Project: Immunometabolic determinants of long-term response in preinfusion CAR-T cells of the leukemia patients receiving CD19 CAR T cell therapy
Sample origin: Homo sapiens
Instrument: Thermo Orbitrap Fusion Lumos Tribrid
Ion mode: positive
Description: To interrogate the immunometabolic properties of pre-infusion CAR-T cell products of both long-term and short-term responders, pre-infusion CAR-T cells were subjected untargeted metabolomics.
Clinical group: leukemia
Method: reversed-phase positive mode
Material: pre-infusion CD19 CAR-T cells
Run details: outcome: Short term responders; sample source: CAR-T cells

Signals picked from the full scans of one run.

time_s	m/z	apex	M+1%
263	708.7974	2.2e5	-
263	826.7624	2.0e5	-
263	125.9862	4.8e5	-
263	708.6541	3.7e5	-
263	826.2587	3.3e5	85
263	619.8210	3.0e5	-
263	677.6955	2.5e5	90
264	173.1284	7.0e5	10
264	125.0363	5.3e5	-
264	113.1072	4.4e5	-
264	721.7755	4.2e5	71
265	178.2823	9.8e5	-
265	708.3662	6.4e5	-
265	707.5049	5.7e5	-
265	620.0735	3.9e5	-
265	792.0772	3.4e5	-
265	528.1842	2.5e5	-
265	167.0128	2.2e5	-
265	694.9298	1.5e6	-
265	694.7857	1.3e6	-
265	239.1491	1.2e6	-
265	619.4416	8.9e5	-
265	707.6482	8.7e5	-
265	699.6439	8.3e5	-
265	701.6378	8.2e5	-
265	612.1846	7.9e5	-
265	707.3618	7.9e5	-
265	714.5042	7.6e5	-
265	714.3601	7.5e5	-
265	623.1924	6.9e5	61
265	714.7904	6.5e5	-
265	703.3618	6.4e5	-
265	712.5057	6.2e5	-
265	707.7907	5.8e5	-
265	714.2192	5.6e5	-
265	707.2196	5.4e5	-
265	810.4134	5.4e5	91
265	699.3602	5.4e5	-
265	615.5668	5.3e5	-
265	820.4191	5.2e5	99
265	830.5876	4.5e5	145
265	837.0781	4.1e5	-
265	1254.8565	4.0e5	-
265	833.5881	4.0e5	-
265	712.6487	3.9e5	-
265	625.1908	3.9e5	-
265	110.4114	3.4e5	-
265	810.7505	3.3e5	-
265	825.0859	3.2e5	135
265	679.2094	3.2e5	-
265	625.4414	3.1e5	-
265	704.0769	3.0e5	-
265	137.9868	3.0e5	-
265	825.9225	2.9e5	-
265	110.3669	2.5e5	-
265	202.0873	2.4e5	-
265	613.9396	2.4e5	-
266	619.3190	1.1e6	12
266	1246.6240	9.8e5	131
266	1246.8737	9.0e5	178
266	705.6470	8.9e5	-
266	712.3616	8.8e5	-
266	998.1001	8.7e5	-
266	998.3016	7.9e5	-
266	707.9330	7.6e5	-
266	701.5002	7.5e5	-
266	1002.3078	7.4e5	-
266	705.5046	7.4e5	-
266	705.3608	6.5e5	-
266	703.6486	6.4e5	-
266	820.5879	6.2e5	-
266	703.7911	6.0e5	-
266	679.0687	5.0e5	-
266	708.2228	4.9e5	-
266	617.3164	4.9e5	-
266	998.7007	4.8e5	-
266	694.6439	4.7e5	-
266	626.9478	4.6e5	-
266	816.0830	4.4e5	-
266	823.0860	4.2e5	-
266	825.5865	4.1e5	-
266	997.9024	4.0e5	-
266	618.8185	3.9e5	-
266	625.0672	3.7e5	112
266	614.1884	3.7e5	-
266	705.2185	3.6e5	-
266	110.3892	3.3e5	-
266	818.2466	3.3e5	-
266	810.5830	3.3e5	151
266	831.9153	3.1e5	-
266	615.8186	3.0e5	-
266	661.3422	2.3e5	-
266	137.9309	1.8e5	-
266	201.0696	1.7e5	-
266	715.5080	1.5e6	54
266	716.3662	1.1e6	-
266	619.1935	1.1e6	53
266	695.2164	1.0e6	-
266	1001.9103	1.0e6	-
266	1001.7096	9.6e5	45
266	1002.1097	9.1e5	-
266	834.5900	8.6e5	70
266	619.0685	8.3e5	-
266	703.5032	7.5e5	-
266	623.4437	7.4e5	-
266	998.5013	7.2e5	-
266	701.9290	6.6e5	-
266	708.0781	6.5e5	-
266	626.1960	6.4e5	-
266	1001.5084	6.3e5	81
266	631.4498	6.2e5	57
266	1251.6299	5.5e5	127
266	699.7868	4.9e5	-
266	1257.6211	4.6e5	-
266	623.3184	3.7e5	61
266	714.9335	2.8e5	-
266	1251.3744	2.8e5	232
266	617.5673	2.5e5	-
266	131.0523	2.2e5	-
267	721.6557	1.4e6	-
267	721.7988	1.1e6	-
267	722.0861	7.2e5	-
267	719.0797	6.8e5	-
267	631.7006	6.3e5	-
267	631.5755	6.0e5	64
267	841.5953	5.1e5	231
267	631.8258	4.7e5	-
267	718.2215	4.7e5	-
267	721.3657	4.6e5	-
267	997.7019	3.9e5	-
267	838.9265	3.4e5	76
267	629.3213	3.4e5	-
267	1010.3167	2.9e5	-
267	718.9340	2.7e5	-
267	1001.3073	2.6e5	-
267	717.9418	2.5e5	-
267	229.1550	2.5e5	-
267	253.1282	2.5e5	-
267	1009.7086	2.1e5	-
267	740.3652	1.8e5	-
268	721.5110	1.0e6	-
268	719.2240	6.4e5	65
268	719.3671	6.0e5	-
268	841.4226	5.5e5	132
268	719.5108	5.4e5	-
268	629.6973	4.5e5	-
268	740.2227	4.2e5	-
268	677.6386	3.5e5	-
268	918.6004	5.0e5	-
268	863.7582	3.1e5	-
268	719.6518	2.8e5	-
269	549.2887	1.5e6	96
269	178.2829	9.4e5	-
269	1234.3878	9.3e5	-
269	615.9458	4.2e5	-
269	1240.1325	2.9e5	187
269	517.1706	2.6e5	-
269	992.7084	2.4e5	-
269	153.0659	2.0e5	-
270	987.7125	1.3e6	-
270	711.9433	1.1e6	-
270	918.2662	8.6e5	-
270	359.0827	6.5e5	-
270	830.2654	6.5e5	120
270	549.8455	4.7e5	-
270	238.0763	4.5e5	-
270	1240.3841	4.5e5	85
270	996.3174	4.5e5	-
270	996.1137	4.1e5	-
270	549.1769	4.1e5	-
270	830.7664	3.9e5	-
270	787.8025	3.6e5	-
270	328.1182	3.3e5	-
270	172.0588	3.0e5	-
270	357.0711	2.9e5	-
270	348.1244	2.8e5	-
270	216.0813	2.7e5	-
270	252.0024	2.7e5	-
270	1101.7178	2.5e5	-
270	719.9376	2.3e5	-
270	381.0649	2.2e5	-
270	992.9073	2.1e5	-
270	441.0874	2.1e5	-
270	593.7065	2.0e5	-
270	380.0571	1.8e5	-
270	503.1077	1.8e5	-
270	616.1970	1.7e5	-
270	712.0865	1.3e6	-
270	135.0747	1.3e6	9
270	327.1330	1.2e6	14
270	495.1888	1.1e6	-
270	106.0764	1.1e6	-
270	712.2287	1.0e6	-
270	622.9515	8.6e5	54
270	787.5161	7.9e5	-
270	787.2299	7.8e5	-
270	787.3730	7.5e5	-
270	623.0766	7.3e5	-
270	223.0490	6.9e5	-
270	787.0864	6.6e5	-
